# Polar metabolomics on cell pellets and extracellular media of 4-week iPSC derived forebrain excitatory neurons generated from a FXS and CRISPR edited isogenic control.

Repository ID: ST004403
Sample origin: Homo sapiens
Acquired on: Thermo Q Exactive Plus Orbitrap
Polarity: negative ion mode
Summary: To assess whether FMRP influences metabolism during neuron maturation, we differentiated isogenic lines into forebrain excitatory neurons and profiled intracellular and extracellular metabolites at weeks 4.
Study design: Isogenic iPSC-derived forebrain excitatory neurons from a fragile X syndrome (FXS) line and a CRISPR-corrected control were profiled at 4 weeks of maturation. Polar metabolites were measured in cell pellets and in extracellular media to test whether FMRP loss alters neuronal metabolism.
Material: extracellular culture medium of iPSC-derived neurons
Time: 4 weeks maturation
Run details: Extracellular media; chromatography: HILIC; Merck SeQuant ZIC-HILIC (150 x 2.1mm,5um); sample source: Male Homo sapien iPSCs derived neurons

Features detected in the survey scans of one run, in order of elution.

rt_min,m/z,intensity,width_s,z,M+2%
8.30,152.082,1.2e5,30,-,-
8.30,176.065,1.1e5,9,-,-
8.30,138.019,9.5e4,6,-,-
8.30,143.045,9.4e4,7,-,-
8.30,179.093,9.1e4,9,-,-
8.30,103.029,8.8e4,7,-,-
8.33,363.091,1.6e5,10,1,-
8.33,99.044,1.0e5,16,-,-
8.35,207.036,1.4e5,13,-,-
8.35,123.044,1.1e5,19,-,-
8.37,308.098,3.2e5,10,-,-
8.40,176.043,5.0e5,13,-,-
8.40,154.946,4.0e5,13,-,-
8.40,181.071,1.4e5,23,-,-
8.40,173.957,1.2e5,10,-,-
8.40,212.075,1.1e5,65,-,-
8.40,74.992,1.1e5,21,-,-
8.40,213.186,8.7e4,14,-,-
8.40,265.084,1.3e5,13,-,-
8.42,331.114,5.2e5,18,-,-
8.42,117.020,3.5e5,10,-,-
8.42,216.036,1.5e5,10,-,-
8.42,162.959,1.1e5,7,-,-
8.42,258.071,1.0e5,7,-,-
8.42,186.041,1.0e5,17,-,-
8.42,217.084,9.7e4,7,-,-
8.42,80.010,8.8e4,10,-,-
8.45,345.142,3.3e5,10,1,3
8.45,328.028,1.5e5,47,-,-
8.45,125.071,1.3e5,40,-,-
8.47,272.086,2.0e5,11,1,-
8.47,166.009,8.8e4,20,-,-
8.49,447.156,1.1e5,13,-,-
8.52,117.020,5.4e5,6,-,-
8.52,168.077,1.5e5,27,-,-
8.52,220.084,1.5e5,11,-,-
8.52,164.057,1.4e5,9,-,-
8.52,239.040,1.4e5,17,-,-
8.52,199.098,1.2e5,7,-,-
8.52,134.054,1.2e5,19,-,-
8.52,176.065,1.1e5,10,-,-
8.52,163.070,1.0e5,6,-,-
8.52,93.027,9.3e4,9,-,-
8.52,260.079,9.3e4,4,-,-
8.54,144.027,2.8e5,19,-,-
8.54,189.012,1.4e5,16,-,-
8.54,215.068,1.3e5,36,-,-
8.54,154.068,1.3e5,16,-,-
8.54,154.055,1.3e5,16,-,-
8.54,279.000,1.1e5,16,-,-
8.54,107.060,9.9e4,9,-,-
8.54,122.054,9.8e4,14,-,-
8.54,245.116,9.4e4,4,-,-
8.54,355.978,8.8e4,17,-,-
8.55,446.152,4.9e5,13,-,-
8.55,285.987,1.6e5,13,-,-
8.56,253.042,2.4e5,13,-,-
8.56,106.068,1.2e5,6,-,-
8.56,315.025,1.0e5,13,-,-
8.56,154.067,1.0e5,16,-,-
8.56,279.998,9.6e4,10,-,-
8.56,126.017,9.6e4,11,-,-
8.56,275.024,8.6e4,13,-,-
8.57,358.085,1.8e5,9,1,-
8.59,214.048,5.1e5,13,-,-
8.59,72.008,4.7e5,14,-,-
8.59,217.063,3.7e5,7,-,-
8.59,247.034,1.2e5,10,-,-
8.59,99.055,1.0e5,19,-,-
8.59,247.094,8.5e4,13,-,-
8.59,356.099,6.1e5,10,1,2
8.59,336.090,9.2e4,9,-,-
8.61,114.018,7.6e5,17,-,-
8.61,94.003,7.2e5,11,-,-
8.61,117.019,5.6e5,6,-,-
8.61,76.003,5.3e5,6,-,-
8.61,115.014,3.7e5,11,-,-
8.61,76.987,2.7e5,6,-,-
8.61,243.071,2.6e5,9,-,-
8.61,84.019,2.5e5,11,-,-
8.61,153.030,2.5e5,11,-,-
8.61,109.003,2.5e5,10,-,-
8.61,97.003,2.4e5,17,-,-
8.61,126.030,2.4e5,16,-,-
8.61,144.019,2.3e5,11,-,-
8.61,123.030,2.1e5,16,-,-
8.61,119.035,1.6e5,17,-,-
8.61,153.066,1.5e5,51,-,-
8.61,124.014,1.5e5,13,-,-
8.61,186.041,1.4e5,7,-,-
8.61,127.014,1.2e5,30,-,-
8.61,106.043,1.2e5,9,-,-
8.61,216.052,1.2e5,7,-,-
8.61,145.015,1.0e5,7,-,-
8.61,131.060,1.0e5,20,-,-
8.64,156.029,1.9e5,11,-,-
8.64,115.003,1.8e5,10,-,-
8.64,301.066,9.6e4,6,-,-
8.64,175.037,9.2e4,7,-,-
8.66,104.038,1.1e5,10,-,-
8.68,264.073,2.8e5,10,-,-
8.68,182.058,1.8e5,13,-,-
8.68,244.059,1.1e5,10,-,-
8.71,147.029,5.5e5,13,-,-
8.71,96.968,3.3e5,22,-,-
8.71,117.020,2.8e5,19,-,-
8.71,78.958,1.6e5,16,-,-
8.71,144.014,1.5e5,23,-,-
8.71,174.088,1.1e5,12,-,-
8.71,164.057,1.1e5,6,-,-
8.71,160.070,9.1e4,19,-,-
8.71,92.013,9.1e4,10,-,-
8.71,119.043,8.5e4,14,-,-
8.73,132.029,6.0e5,12,-,-
8.73,131.081,1.8e5,12,-,-
8.73,91.049,1.1e5,10,-,-
8.73,247.040,8.7e4,7,-,-
8.76,184.007,8.8e4,7,-,-
8.78,216.036,1.4e5,26,-,-
8.78,187.081,9.5e4,10,-,-
8.78,213.186,9.1e4,49,-,-
8.80,217.084,1.0e5,17,-,-
8.80,101.034,8.7e4,14,-,-
8.83,174.954,1.3e5,26,-,-
8.83,192.051,1.3e5,72,-,-
8.85,235.121,1.7e5,37,-,-
8.85,74.992,1.7e5,42,-,-
8.85,194.038,1.3e5,16,-,-
8.90,232.925,2.5e5,26,-,-
8.90,162.959,2.4e5,25,-,-
8.90,146.046,9.8e4,12,-,-
8.90,152.082,9.6e4,25,-,-
8.92,173.957,2.2e5,27,-,-
8.92,194.939,8.7e4,23,-,-
8.95,316.065,3.7e5,12,1,12
8.95,169.097,1.4e5,53,-,-
8.95,208.934,1.4e5,25,-,-
8.95,276.073,9.7e4,9,-,-
8.97,274.105,5.0e5,10,1,-
8.97,228.932,9.8e4,20,-,-
9.00,296.038,4.0e5,16,1,8
9.00,215.009,9.5e4,29,-,-
9.00,119.034,9.1e4,16,-,-
9.02,80.010,1.0e5,36,-,-
9.04,154.946,5.9e5,27,-,-
9.04,117.018,2.2e5,12,-,-
9.04,180.957,1.2e5,22,-,-
9.04,122.966,1.1e5,26,-,-
9.04,318.020,8.7e4,12,-,-
9.07,156.943,8.7e4,20,-,-
9.12,119.043,1.4e5,17,-,-
9.14,218.104,1.6e5,13,-,-
9.14,187.073,1.4e5,14,-,-
9.14,108.032,1.2e5,23,-,-
9.14,136.014,1.1e5,14,-,-
9.14,165.018,9.2e4,22,-,-
9.16,154.995,1.8e5,32,-,-
9.16,370.087,1.6e5,9,1,-
9.16,123.030,1.3e5,14,-,-
9.16,343.076,9.4e4,9,-,-
9.17,330.095,1.0e5,16,1,-
9.19,215.017,2.0e5,32,-,-
9.19,220.084,1.8e5,7,-,-
9.19,222.078,1.4e5,4,-,-
9.19,119.035,1.4e5,9,-,-
9.19,231.088,1.3e5,9,-,-
9.19,149.082,1.2e5,20,-,-
9.19,135.038,1.2e5,14,-,-
9.19,176.065,1.2e5,12,-,-
9.19,187.081,1.1e5,19,-,-
9.19,215.009,1.1e5,16,-,-
9.19,188.082,1.1e5,17,-,-
9.19,215.057,1.1e5,14,-,-
9.19,216.052,1.1e5,9,-,-
9.19,229.073,1.1e5,10,-,-
9.19,199.098,1.1e5,17,-,-
9.19,124.014,1.1e5,6,-,-
9.19,217.084,1.0e5,20,-,-
9.19,170.071,9.8e4,17,-,-
9.19,163.069,8.7e4,7,-,-
9.19,269.080,8.5e4,4,-,-
9.21,145.013,7.0e5,12,-,-
9.21,201.089,1.5e5,13,-,-
9.21,146.046,1.3e5,13,-,-
9.21,131.043,1.3e5,19,-,-
9.21,96.044,1.2e5,13,-,-
9.21,141.020,1.2e5,12,-,-
9.21,182.056,1.2e5,12,-,-
9.21,195.067,1.2e5,14,-,-
9.21,194.056,1.1e5,12,-,-
9.21,178.072,1.1e5,12,-,-
9.21,197.058,1.1e5,10,-,-
9.21,186.067,1.1e5,17,-,-
9.21,168.041,1.1e5,17,-,-
9.21,214.109,1.1e5,12,-,-
9.21,167.057,1.1e5,23,-,-
9.21,181.051,1.0e5,9,-,-
9.21,186.042,1.0e5,10,-,-
9.21,131.060,1.0e5,13,-,-
9.21,180.041,1.0e5,19,-,-
9.21,122.054,9.9e4,19,-,-
9.21,406.043,9.7e4,10,-,-
9.21,165.066,9.5e4,10,-,-
9.21,99.055,9.5e4,12,-,-
9.21,160.070,9.3e4,17,-,-
9.21,92.013,8.8e4,12,-,-
9.21,151.070,8.6e4,12,-,-
9.24,72.992,4.6e5,10,-,-
9.24,190.017,4.1e5,20,-,-
9.24,117.020,3.3e5,12,-,-
9.24,76.003,2.7e5,12,-,-
9.24,384.061,1.7e5,8,-,-
9.24,373.990,1.5e5,29,-,-
9.24,76.987,1.4e5,6,-,-
9.24,109.003,9.9e4,9,-,-
9.24,127.014,9.8e4,9,-,-
9.26,71.012,2.6e5,12,-,-
9.26,158.054,1.3e5,20,-,-
9.26,144.019,1.3e5,13,-,-
9.26,139.014,1.1e5,14,-,-
9.28,239.016,4.2e5,10,-,-
9.28,193.018,1.5e5,6,-,-
9.28,626.089,1.5e5,21,-,-
9.28,247.031,1.3e5,11,-,-
9.31,297.009,7.7e5,25,-,-
9.31,72.992,6.5e5,4,-,-
9.31,193.025,6.5e5,11,-,-
9.31,193.021,2.3e5,23,-,-
9.31,296.013,2.0e5,24,-,-
9.33,411.065,2.2e5,22,-,-
9.33,193.049,1.9e5,20,-,-
9.33,176.027,1.5e5,26,-,-
9.33,103.998,1.0e5,14,-,-
9.33,154.086,9.9e4,46,-,-
9.36,140.011,2.9e5,16,-,-
9.36,604.094,2.2e5,19,-,-
9.36,192.947,1.7e5,6,-,-
9.36,641.059,1.3e5,22,-,-
9.36,219.031,9.3e4,11,-,-
9.36,356.037,1.7e5,13,1,-
9.38,374.987,5.8e5,28,-,-
9.38,117.020,3.0e5,9,-,-
9.38,841.111,2.8e5,17,-,-
9.38,165.018,8.7e4,9,-,-
9.38,625.086,7.3e5,20,-,-
9.38,603.091,7.1e5,19,-,-
9.38,605.091,1.3e5,18,1,-
9.40,425.035,3.7e5,20,1,-
9.40,429.034,2.6e5,17,1,15
9.40,76.003,2.5e5,7,-,-
9.40,99.007,1.8e5,34,-,-
9.40,619.068,1.4e5,20,-,-
9.40,94.040,1.3e5,6,-,-
9.40,109.003,1.3e5,10,-,-
9.40,411.024,1.2e5,16,-,-
9.40,212.075,1.0e5,11,-,-
9.40,411.036,9.6e4,18,-,-
9.43,157.013,6.2e5,24,-,-
9.43,71.012,4.1e5,10,-,-
9.43,95.013,2.5e5,26,-,-
9.43,129.018,2.4e5,20,-,-
9.43,819.118,1.4e5,13,-,-
9.43,123.044,1.2e5,55,-,-
9.43,249.089,1.1e5,9,-,-
9.43,452.964,1.0e5,31,1,-
9.43,353.066,8.8e4,9,-,-
9.43,404.123,8.5e4,22,-,-
9.45,75.007,5.3e5,19,-,-
9.45,186.067,1.6e5,7,-,-
9.45,220.084,1.5e5,6,-,-
9.45,413.075,1.4e5,19,-,-
9.45,176.065,8.9e4,10,-,-
9.45,395.037,8.5e4,20,-,-
9.48,72.992,6.6e5,17,-,-
9.48,193.042,5.8e5,23,-,-
9.48,158.046,5.5e5,11,-,-
9.48,183.067,5.4e5,9,-,-
9.48,225.089,4.9e5,7,-,-
9.48,117.019,4.7e5,6,-,-
9.48,174.067,4.5e5,10,-,-
9.48,228.089,4.5e5,7,-,-
9.48,156.056,4.4e5,9,-,-
9.48,155.035,4.2e5,9,-,-
9.48,89.013,4.1e5,9,-,-
9.48,159.030,4.1e5,7,-,-
9.48,147.030,4.1e5,10,-,-
9.48,200.057,3.7e5,10,-,-
9.48,158.035,3.7e5,10,-,-
9.48,211.073,3.5e5,7,-,-
9.48,169.051,3.3e5,10,-,-
9.48,243.100,3.1e5,7,-,-
9.48,165.077,3.1e5,10,-,-
9.48,226.073,2.9e5,7,-,-
9.48,172.051,2.9e5,7,-,-
9.48,241.084,2.9e5,7,-,-
9.48,143.035,2.9e5,10,-,-
9.48,217.072,2.8e5,9,-,-
9.48,182.047,2.8e5,10,-,-
9.48,118.004,2.7e5,10,-,-
9.48,255.100,2.7e5,7,-,-
9.48,229.084,2.7e5,9,-,-
9.48,237.089,2.6e5,10,-,-
9.48,177.041,2.6e5,9,-,-
9.48,242.105,2.5e5,7,-,-
9.48,239.105,2.5e5,7,-,-
9.48,188.094,2.4e5,11,-,-
9.48,170.046,2.4e5,10,-,-
9.48,218.104,2.2e5,6,-,-
9.48,219.088,2.2e5,9,-,-
9.48,224.094,2.1e5,7,-,-
9.48,223.074,2.1e5,7,-,-
9.48,144.019,2.1e5,10,-,-
9.48,212.057,2.0e5,9,-,-
9.48,158.054,2.0e5,6,-,-
9.48,192.077,1.9e5,7,-,-
9.48,227.068,1.9e5,4,-,-
9.48,197.082,1.9e5,9,-,-
9.48,131.043,1.9e5,6,-,-
9.48,132.038,1.9e5,10,-,-
9.48,258.100,1.9e5,7,-,-
9.48,230.068,1.8e5,7,-,-
9.48,253.084,1.8e5,9,-,-
9.48,215.068,1.8e5,7,-,-
9.48,192.949,1.8e5,14,-,-
9.48,207.088,1.8e5,10,-,-
9.48,269.116,1.8e5,7,-,-
9.48,251.105,1.8e5,7,-,-
9.48,227.104,1.7e5,9,-,-
9.48,172.070,1.7e5,10,-,-
9.48,187.073,1.7e5,13,-,-
9.48,188.046,1.7e5,4,-,-
9.48,119.043,1.6e5,6,-,-
9.48,123.030,1.6e5,10,-,-
9.48,106.048,1.5e5,11,-,-
9.48,146.046,1.5e5,9,-,-
9.48,252.100,1.5e5,7,-,-
9.48,206.068,1.5e5,9,-,-
9.48,231.089,1.4e5,7,-,-
9.48,188.082,1.4e5,6,-,-
9.48,256.084,1.4e5,9,-,-
9.48,231.100,1.4e5,6,-,-
9.48,181.051,1.4e5,10,-,-
9.48,170.071,1.4e5,9,-,-
9.48,153.066,1.3e5,85,-,-
9.48,160.070,1.3e5,10,-,-
9.48,215.057,1.3e5,9,-,-
9.48,174.041,1.3e5,9,-,-
9.48,259.095,1.3e5,7,-,-
9.48,178.073,1.3e5,6,-,-
9.48,111.008,1.3e5,33,-,-
9.48,238.073,1.3e5,6,-,-
9.48,234.100,1.3e5,7,-,-
9.48,245.079,1.3e5,6,-,-
9.48,280.096,1.2e5,6,-,-
9.48,268.096,1.2e5,7,-,-
9.48,294.111,1.2e5,8,-,-
9.48,285.111,1.2e5,7,-,-
9.48,204.052,1.2e5,6,-,-
9.48,135.038,1.2e5,10,-,-
9.48,216.052,1.2e5,9,-,-
9.48,273.111,1.2e5,6,-,-
9.48,163.070,1.2e5,6,-,-
9.48,199.098,1.2e5,11,-,-
9.48,187.098,1.2e5,9,-,-
9.48,271.095,1.1e5,9,-,-
9.48,149.071,1.1e5,11,-,-
9.48,283.095,1.1e5,6,-,-
9.48,145.040,1.1e5,6,-,-
9.48,253.121,1.1e5,6,-,-
9.48,208.062,1.1e5,6,-,-
9.48,92.013,1.1e5,7,-,-
9.48,131.060,1.1e5,7,-,-
9.48,194.056,1.1e5,10,-,-
9.48,248.079,1.0e5,9,-,-
9.48,121.003,1.0e5,7,-,-
9.48,119.034,1.0e5,23,-,-
9.48,108.032,1.0e5,13,-,-
9.48,276.101,9.8e4,7,-,-
9.48,257.079,9.7e4,9,-,-
9.48,260.115,9.7e4,6,-,-
9.48,168.041,9.7e4,11,-,-
9.48,240.100,9.7e4,7,-,-
9.48,221.068,9.7e4,6,-,-
9.48,245.116,9.5e4,4,-,-
9.48,123.066,9.5e4,7,-,-
9.48,226.085,9.4e4,10,-,-
9.48,163.050,9.2e4,6,-,-
9.48,252.089,9.1e4,6,-,-
9.48,308.127,9.0e4,10,-,-
9.48,129.045,9.0e4,6,-,-
9.48,271.131,9.0e4,6,-,-
9.48,180.041,8.8e4,11,-,-
9.48,321.122,8.7e4,7,-,-
9.48,149.082,8.6e4,13,-,-
9.48,279.100,8.5e4,7,-,-
9.48,203.068,8.4e4,6,-,-
9.50,135.067,3.2e5,10,-,-
9.50,201.089,1.1e5,10,-,-
9.50,389.083,1.1e5,22,-,-
9.50,121.059,1.1e5,11,-,-
